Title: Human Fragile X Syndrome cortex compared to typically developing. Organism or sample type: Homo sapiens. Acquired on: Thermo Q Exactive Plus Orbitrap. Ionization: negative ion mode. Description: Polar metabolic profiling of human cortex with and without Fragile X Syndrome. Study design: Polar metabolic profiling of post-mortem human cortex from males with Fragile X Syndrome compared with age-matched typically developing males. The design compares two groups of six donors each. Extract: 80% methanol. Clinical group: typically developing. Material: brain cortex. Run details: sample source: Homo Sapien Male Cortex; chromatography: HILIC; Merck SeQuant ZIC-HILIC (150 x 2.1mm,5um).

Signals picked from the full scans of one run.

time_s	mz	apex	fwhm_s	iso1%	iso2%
4	131.035	4.3e5	6	-	-
9	89.023	2.2e6	10	-	-
12	106.040	1.4e6	13	-	-
18	89.023	2.3e6	16	-	-
24	102.055	4.0e5	19	-	-
30	106.040	1.4e6	13	-	-
39	76.969	5.3e5	32	-	-
40	89.023	2.3e6	7	-	-
40	102.055	4.3e5	16	-	-
42	94.979	1.3e6	109	1	-
43	106.040	1.4e6	10	-	-
43	107.035	4.8e5	15	-	-
43	83.024	3.9e5	9	-	-
43	109.040	3.6e5	18	-	-
49	107.035	3.5e5	7	-	-
55	107.035	4.7e5	31	6	-
59	89.023	2.2e6	20	-	-
61	130.086	5.6e5	7	-	-
61	102.055	3.9e5	44	-	-
61	88.039	3.6e5	13	3	-
62	106.040	1.3e6	12	-	-
62	76.969	5.0e5	13	-	-
62	83.024	4.9e5	6	-	-
68	130.086	5.2e5	6	-	-
71	166.053	9.0e5	34	-	-
72	76.969	4.8e5	13	-	-
75	89.023	2.2e6	4	-	-
77	106.040	1.1e6	12	-	-
85	885.552	4.8e5	12	47	21
85	834.531	3.3e5	10	-	-
86	473.283	6.5e5	7	31	5
87	788.546	8.1e5	12	48	12
88	888.626	7.3e5	12	59	-
88	107.035	6.1e5	13	-	-
88	906.636	3.7e5	13	60	22
91	771.932	2.6e6	10	85	-
91	785.948	2.2e6	12	84	-
91	734.914	1.3e6	10	81	-
91	83.024	3.9e5	9	-	-
91	748.930	3.3e5	9	82	-
93	283.264	4.3e6	30	20	2
94	850.469	8.0e5	10	92	-
94	836.454	7.6e5	10	99	-
94	76.969	4.4e5	17	-	-
94	952.501	3.5e5	12	105	-
94	938.485	3.4e5	10	82	-
96	103.557	6.4e5	7	-	-
96	101.999	4.2e5	10	-	-
96	325.184	9.1e5	27	21	6
97	265.148	2.0e6	14	13	5
97	311.169	1.1e6	20	19	2
97	297.153	5.5e5	17	17	2
97	339.200	4.1e5	31	21	3
97	524.300	6.7e5	25	27	5
97	509.289	5.1e5	20	26	-
98	917.481	1.2e7	13	90	-
98	599.321	5.2e6	22	31	-
98	945.511	8.1e5	13	105	-
98	101.944	6.1e5	7	-	-
98	916.473	4.1e5	12	102	-
98	930.488	3.3e5	13	107	-
100	931.496	1.4e7	15	104	-
100	103.502	7.2e5	10	-	-
100	102.000	5.6e5	9	-	-
100	103.613	4.4e5	10	-	-
100	246.950	6.7e5	9	2	4
101	522.284	7.1e5	23	25	-
101	568.269	5.5e5	22	-	-
101	946.515	4.8e5	13	15	-
101	620.661	3.4e5	13	98	-
102	601.327	3.5e5	23	16	-
103	199.170	1.2e6	13	18	-
103	619.289	1.1e6	19	33	8
103	571.289	1.3e6	20	29	6
104	597.305	4.6e5	19	-	-
106	185.154	4.3e5	12	12	-
107	171.138	8.1e5	12	11	-
109	211.133	7.7e5	13	13	-
109	253.145	5.4e5	9	18	-
109	209.154	4.7e5	10	13	-
109	76.969	4.0e5	23	-	-
109	556.326	4.7e5	25	-	-
110	157.122	8.2e6	10	11	-
110	731.697	1.2e6	12	104	-
112	722.354	7.2e5	10	107	-
112	166.053	5.8e5	29	-	-
113	106.040	1.3e6	17	-	-
114	143.107	1.4e6	9	8	-
116	163.076	2.0e6	4	11	-
118	242.176	3.6e5	7	16	-
120	187.006	1.9e6	12	8	4
120	129.091	7.3e5	7	-	-
120	243.171	7.9e5	6	14	-
122	717.694	1.8e7	6	108	-
122	708.350	1.0e7	6	107	-
122	727.037	1.1e6	6	146	-
122	79.745	9.2e5	4	-	-
122	79.819	7.1e5	4	-	-
122	78.744	5.7e5	4	-	-
122	285.127	5.6e5	6	14	-
